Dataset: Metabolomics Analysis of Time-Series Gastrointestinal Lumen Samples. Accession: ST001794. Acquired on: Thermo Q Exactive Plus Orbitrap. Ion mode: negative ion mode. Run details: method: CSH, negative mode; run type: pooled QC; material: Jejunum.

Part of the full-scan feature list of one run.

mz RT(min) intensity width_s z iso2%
477.357 4.43 5.4e5 4 1 -
463.342 4.43 4.5e5 3 1 -
671.600 4.43 1.7e5 3 - -
492.361 4.43 1.6e5 8 - -
211.226 4.44 1.6e5 5 - -
212.099 4.44 1.4e5 15 - -
387.025 4.44 1.4e5 3 - -
484.329 4.44 1.2e5 3 - -
365.341 4.44 8.8e5 3 1 -
127.000 4.44 5.8e5 2 - -
269.248 4.44 1.6e5 6 - -
291.007 4.45 1.7e5 9 - -
418.912 4.46 1.7e5 17 - -
159.974 4.46 1.6e5 18 - -
835.533 4.48 3.1e5 4 1 -
212.050 4.49 1.9e5 8 - -
465.324 4.49 1.4e5 2 - -
655.420 4.50 1.3e5 2 - -
712.536 4.52 8.5e5 4 1 6
772.557 4.52 7.1e5 4 1 14
758.541 4.52 1.3e5 3 - -
775.531 4.52 1.3e5 3 - -
788.544 4.52 1.2e5 3 - -
470.267 4.52 1.1e5 3 - -
212.015 4.52 1.1e6 3 - -
885.549 4.52 4.5e5 4 1 11
137.026 4.52 1.8e5 4 - -
573.373 4.57 1.1e5 2 - -
212.096 4.57 2.2e5 2 - -
212.093 4.59 3.5e5 21 - -
137.026 4.59 2.0e5 5 - -
861.548 4.60 2.2e5 3 1 -
814.559 4.60 2.2e5 3 1 -
768.538 4.61 1.8e5 3 1 -
732.562 4.61 1.7e5 3 - -
838.559 4.62 3.7e5 4 1 -
297.997 4.62 1.9e5 13 - -
792.582 4.62 1.6e5 2 - -
387.025 4.63 1.2e5 3 - -
213.133 4.64 1.4e5 6 - -
